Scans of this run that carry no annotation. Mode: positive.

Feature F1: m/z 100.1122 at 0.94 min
ProductMz        intensity (%)
100.114          100
55.057           99
83.087           73
53.040           4
58.069           3
55.079           3

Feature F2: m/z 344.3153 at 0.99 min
ProductMz        intensity (%)
327.077          100
327.009          44
98.985           21
327.204          16
271.155          16
344.316          15
250.999          13
174.993          13
164.079          10
215.023          8
251.044          5
309.277          5
291.267          5
228.100          5
163.075          5
233.041          4
326.272          4
175.017          4
327.246          4
88.113           4
152.065          3
69.070           3
197.085          3
327.285          3
106.055          3
133.089          3
109.108          3
309.223          2

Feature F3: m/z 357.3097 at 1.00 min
ProductMz        intensity (%)
357.312          100
59.063           61
299.162          10
88.110           8
89.117           6
137.095          2
339.218          2
297.022          2
228.125          1

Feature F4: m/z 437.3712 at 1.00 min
ProductMz        intensity (%)
256.964          100
437.374          84
385.305          44
402.332          33
377.234          28
384.336          18
101.113          15
402.366          11
392.244          11
385.323          11
377.056          11
305.121          10
136.074          9
420.303          7
374.251          7
357.324          7
145.101          7
316.980          7
420.362          6
100.114          5
419.368          4
403.346          4
392.272          4

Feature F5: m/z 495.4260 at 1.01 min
ProductMz        intensity (%)
495.422          100
184.074          81
331.160          40
437.377          31
408.254          21
477.319          21
185.073          18
88.112           18
435.163          13
435.209          11
437.239          8
185.081          6
124.996          6
59.066           5
59.061           4
88.121           3
435.292          2
385.304          2
375.154          2

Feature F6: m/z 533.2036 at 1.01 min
ProductMz        intensity (%)
533.203          100
516.362          11
403.237          2
404.219          2
404.239          2
89.061           1
121.064          1
278.223          1
233.190          1
392.869          1
133.085          1
165.089          1
234.190          1
147.080          1
531.522          1

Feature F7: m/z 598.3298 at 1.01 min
ProductMz        intensity (%)
553.166          100
184.074          58
477.172          44
88.113           21
185.077          20
268.082          19
186.080          14
538.216          12
125.004          5
313.272          4
511.224          4
457.303          3
580.311          3
553.217          3

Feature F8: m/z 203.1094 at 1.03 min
ProductMz        intensity (%)
83.000           100
143.057          88
101.009          67
161.094          41
203.109          39
143.018          23
143.031          17
131.050          15
105.066          13
146.072          8
161.065          4

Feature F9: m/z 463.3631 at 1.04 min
ProductMz        intensity (%)
463.361          100
88.113           15
184.076          3
59.064           3
376.257          3
403.252          2
143.157          2
343.208          1
100.113          1
446.267          1
380.233          1
240.125          1

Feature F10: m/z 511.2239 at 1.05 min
ProductMz        intensity (%)
511.228          100
393.143          29
433.168          13
215.049          9
494.217          8
119.088          7
433.190          5
333.117          5
494.245          5
333.138          4
59.063           2
88.108           1
451.260          1
184.072          1

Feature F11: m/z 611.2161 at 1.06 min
ProductMz        intensity (%)
611.216          100
184.074          36
59.063           9
185.078          6
553.164          5
356.072          4
512.226          3
609.405          2
125.001          2
553.360          2
551.175          2
511.241          2
473.328          2
431.083          2
185.067          2
86.099           1

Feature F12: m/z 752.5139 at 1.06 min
ProductMz        intensity (%)
752.511          100
735.486          11
734.432          3
277.215          3
184.075          2
133.084          2
233.192          1
734.389          1
735.392          1
177.112          1
611.399          1
569.341          1
623.373          1
321.240          1
693.339          1
89.062           1
692.332          1
175.100          1
692.281          1

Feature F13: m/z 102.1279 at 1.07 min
ProductMz        intensity (%)
102.129          100
60.048           49
60.084           26
58.069           1
74.097           1
53.010           1

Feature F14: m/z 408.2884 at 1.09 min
ProductMz        intensity (%)
408.289          100
88.113           75
391.277          20
149.022          17
372.238          14
324.196          12
391.191          11
390.238          10
306.189          10
184.076          9
222.123          6
391.294          6
119.083          5
281.053          5
391.350          4
390.259          4
355.074          4
306.175          4
279.172          4
100.115          3
239.153          2

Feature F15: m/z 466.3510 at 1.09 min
ProductMz        intensity (%)
466.350          100
184.068          3
245.223          3
74.097           3
85.030           3
272.264          2
379.261          2
296.206          2
88.114           1
59.063           1
100.110          1
449.354          1
165.095          1
313.262          1
279.142          1
184.081          1
145.048          1
144.105          1

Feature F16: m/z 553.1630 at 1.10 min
ProductMz        intensity (%)
553.163          100
268.081          62
495.320          4
267.230          2
494.332          2
184.075          2
269.087          1

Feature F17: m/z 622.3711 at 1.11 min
ProductMz        intensity (%)
622.370          100
184.074          24
605.408          4
562.311          2
561.162          1
124.996          1
604.349          1
481.331          1
586.233          1
133.085          1
261.216          1
166.065          1

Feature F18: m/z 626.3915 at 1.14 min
ProductMz        intensity (%)
568.337          100
184.073          35
626.389          31
550.327          4
503.191          3

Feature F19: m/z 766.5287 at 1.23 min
ProductMz        intensity (%)
766.527          100
749.503          14
184.073          8
748.437          5
647.432          3
707.323          3
291.231          2
730.440          2
708.404          2
730.407          2
732.443          2
748.397          2
563.367          1
133.085          1
731.443          1
177.112          1
708.439          1
496.328          1
732.423          1
335.256          1
175.099          1
273.220          1
712.404          1
247.205          1
221.135          1
125.003          1
748.360          1
185.079          1

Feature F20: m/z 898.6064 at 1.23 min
ProductMz        intensity (%)
898.609          100
880.505          10
881.582          7
184.072          4
715.403          2
881.622          2
839.427          2
839.371          2
838.430          2
715.443          1
862.480          1
796.428          1
895.725          1
133.086          1
291.234          1
839.396          1
880.406          1
821.392          1
820.361          1

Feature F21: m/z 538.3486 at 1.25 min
ProductMz        intensity (%)
538.346          100
184.073          28
364.260          14
266.279          5
397.288          3
175.064          1
124.999          1
86.096           1
480.312          1
166.061          1
313.274          1
536.667          1
279.255          1
438.303          1
209.020          1

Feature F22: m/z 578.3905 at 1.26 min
ProductMz        intensity (%)
520.334          100
184.074          32
437.293          5
502.320          4

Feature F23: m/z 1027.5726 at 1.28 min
ProductMz        intensity (%)
1027.569         100
526.296          35
385.276          17
502.290          16
361.272          11
508.265          3
1009.507         1
361.299          1
508.291          1
968.419          1
905.435          1
395.333          1
184.071          1
702.352          1
484.285          1
969.458          1

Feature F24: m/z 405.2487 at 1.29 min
ProductMz        intensity (%)
405.251          100
375.249          55
303.182          49
291.197          14
57.074           4
318.182          2
154.065          2
274.165          2
207.131          2
219.130          1
190.120          1
59.063           1
321.181          1
220.104          1

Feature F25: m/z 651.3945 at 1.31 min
ProductMz        intensity (%)
634.216          100
634.370          83
651.395          55
184.073          20
516.148          11
556.177          8
616.391          4
633.423          3
515.139          3
633.327          3
616.354          2

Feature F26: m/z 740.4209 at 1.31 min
ProductMz        intensity (%)
681.328          100
184.074          47
722.373          22
557.352          21
681.373          16
682.386          15
722.442          14
682.448          13
681.403          13
313.265          10
680.315          10
557.328          9
557.381          9
682.416          8
341.300          7
561.375          6
723.404          5
704.406          5
555.566          4
485.210          4
463.336          4

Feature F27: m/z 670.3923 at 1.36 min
ProductMz        intensity (%)
670.391          100
184.073          17
580.361          14
652.377          3
634.401          3
611.293          1
341.307          1
487.310          1
668.258          1
529.354          1
511.365          1

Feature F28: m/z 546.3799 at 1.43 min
ProductMz        intensity (%)
184.073          100
529.371          29
528.345          7
403.231          6
291.230          5
125.000          4
247.204          3
86.098           3
426.164          2
133.088          2

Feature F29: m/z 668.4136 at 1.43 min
ProductMz        intensity (%)
632.389          100
184.073          68
608.353          20
650.373          17
610.373          12
650.401          10
485.291          8
527.359          8
618.371          5
609.279          4
581.352          4
609.333          4
609.308          3
666.294          3

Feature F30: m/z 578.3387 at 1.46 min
ProductMz        intensity (%)
578.337          100
518.324          15
184.071          13
459.242          7
560.329          4
518.285          3
520.347          3
313.281          2
520.327          2
462.272          2
437.296          2
104.109          2
543.354          2
502.336          2
519.271          1
437.323          1
364.257          1
86.100           1
197.083          1

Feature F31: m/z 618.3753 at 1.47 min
ProductMz        intensity (%)
618.370          100
184.074          31
341.301          15
583.323          12
559.245          9
601.322          8
600.337          5
559.271          5
435.264          4
558.284          3
477.321          3
601.350          3
559.302          3
155.006          3
477.342          2
125.000          2
531.275          2
435.298          2
518.329          2
423.292          1
616.336          1
600.310          1
565.303          1
421.254          1
575.308          1
477.298          1

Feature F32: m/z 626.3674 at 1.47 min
ProductMz        intensity (%)
626.362          100
449.323          42
608.355          37
590.347          24
184.073          20
566.323          9
567.293          5
313.278          4
443.285          3
568.367          2
485.332          2
505.201          2
137.058          2
567.257          2
239.230          1
566.367          1
341.304          1
186.080          1
580.349          1
425.295          1

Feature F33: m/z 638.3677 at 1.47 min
ProductMz        intensity (%)
580.364          100
184.073          77
497.346          49
620.385          37
461.325          17
479.330          12
341.299          10
602.371          9
620.333          8
453.352          7
602.350          6
578.333          6
621.401          5
534.264          5
518.331          5
186.077          5
602.324          4
496.344          4
185.075          4
578.316          4
534.300          4
155.014          3
86.097           3
313.272          3
478.336          3
478.268          2
453.323          2
125.002          2

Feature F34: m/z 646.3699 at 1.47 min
ProductMz        intensity (%)
646.371          100
587.292          15
184.073          13
463.303          7
628.348          2
644.335          1
628.384          1
644.302          1
629.328          1
125.001          1
585.270          1
146.981          1
629.248          1
628.308          1

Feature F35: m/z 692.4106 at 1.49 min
ProductMz        intensity (%)
692.406          100
184.073          20
674.399          14
633.291          6
602.339          3
551.355          3
634.370          2
543.275          2
656.367          2
632.261          2
675.404          2
518.323          2
656.407          2
606.365          2
690.218          1
633.270          1
649.303          1
606.395          1
125.001          1
509.347          1
675.464          1
341.307          1
633.333          1
551.386          1
533.348          1
507.380          1
674.318          1
633.360          1

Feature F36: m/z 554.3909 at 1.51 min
ProductMz        intensity (%)
496.340          100
184.073          20
554.390          16
478.328          5
104.107          2
413.267          2

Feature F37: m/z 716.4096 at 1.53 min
ProductMz        intensity (%)
716.409          100
657.336          20
533.344          11
184.073          6
439.342          2
698.377          1
698.331          1
531.385          1
605.271          1
575.359          1
475.341          1
698.436          1
534.292          1

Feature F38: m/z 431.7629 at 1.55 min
ProductMz        intensity (%)
431.767          100
367.195          94
295.197          44
184.073          28
240.098          8
86.100           8
104.111          6
112.991          4
236.990          4
192.959          3

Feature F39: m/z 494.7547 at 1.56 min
ProductMz        intensity (%)
431.185          100
184.075          98
136.928          45
478.339          44
449.199          43
192.959          28
104.108          26
464.283          22
432.175          21
125.003          11
432.197          11
57.085           8

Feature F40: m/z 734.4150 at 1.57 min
ProductMz        intensity (%)
698.435          100
184.074          71
716.442          40
676.420          32
496.338          11
675.301          7
593.405          6
534.289          5
675.336          5
674.392          4
657.346          4
716.352          4
716.390          4
185.073          3
497.341          3
675.366          3
479.323          3
519.314          3
104.110          3
497.367          3
124.998          3
551.347          2
725.389          2

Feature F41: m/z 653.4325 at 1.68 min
ProductMz        intensity (%)
618.375          100
184.074          67
496.338          57
635.401          21
636.389          10
595.379          7
478.329          5
609.384          3
435.313          2

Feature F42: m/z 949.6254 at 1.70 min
ProductMz        intensity (%)
496.339          100
949.622          36
478.331          4
184.074          3

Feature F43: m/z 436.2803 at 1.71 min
ProductMz        intensity (%)
436.279          100
419.325          12
391.282          8
264.272          8
282.280          7
393.244          7
418.265          5
184.071          5
419.306          2
353.202          2
88.115           2

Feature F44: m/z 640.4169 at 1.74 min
ProductMz        intensity (%)
640.416          100
604.396          71
184.074          48
622.388          16
482.359          7
582.365          3
125.000          2

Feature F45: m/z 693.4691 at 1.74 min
ProductMz        intensity (%)
658.406          100
184.073          48
676.415          24
675.431          19
649.417          4
475.344          2

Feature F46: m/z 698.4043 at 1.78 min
ProductMz        intensity (%)
698.397          100
639.322          29
515.332          14
622.370          11
184.074          7
580.359          6
640.421          3
680.417          2
497.315          1
604.396          1
680.371          1
638.393          1

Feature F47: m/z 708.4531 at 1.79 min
ProductMz        intensity (%)
658.407          100
184.074          97
673.422          25
690.431          24
648.402          10
650.399          9
690.387          9
672.429          8
649.311          7
648.362          6
672.385          5
691.432          5
649.369          4
649.343          4
706.206          3
341.302          3
125.000          3
185.074          3
691.453          3
580.362          3
621.390          3
706.128          3
691.396          3
646.418          3
608.415          3
567.388          3
622.417          3
482.355          3

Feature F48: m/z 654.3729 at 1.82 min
ProductMz        intensity (%)
654.377          100
595.301          22
471.308          14
619.376          11
594.374          10
184.073          9
497.345          4
636.387          3
596.386          2
185.075          2
496.354          1
618.380          1
146.982          1
479.336          1
469.345          1
652.366          1
300.291          1
604.398          1
449.344          1
610.390          1
513.361          1
449.317          1
441.233          1
594.306          1
637.390          1
636.414          1
436.310          1
636.451          1

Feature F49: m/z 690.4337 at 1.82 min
ProductMz        intensity (%)
690.431          100
184.074          18
632.391          18
672.417          6
631.330          4
630.342          1
507.335          1
505.394          1
238.088          1
571.261          1
300.290          1
282.281          1
688.244          1
125.000          1

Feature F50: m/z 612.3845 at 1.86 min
ProductMz        intensity (%)
612.382          100
594.377          60
184.074          28
453.322          8
429.314          4
282.280          4
471.314          4
554.372          3
553.317          3
553.292          3
569.291          3
185.079          3
300.287          3
388.258          2
457.002          2
425.254          2
511.365          2
567.340          2
341.318          1
225.111          1
471.282          1

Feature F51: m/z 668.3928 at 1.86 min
ProductMz        intensity (%)
668.392          100
609.316          36
485.324          20
608.354          19
184.072          7
633.398          4
610.408          3
581.365          1
441.249          1
632.395          1
666.264          1
650.391          1
618.378          1
146.983          1

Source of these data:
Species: Mus musculus
Run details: health: control; genotype: db/m; material: kidney; enos background: +/+
Study: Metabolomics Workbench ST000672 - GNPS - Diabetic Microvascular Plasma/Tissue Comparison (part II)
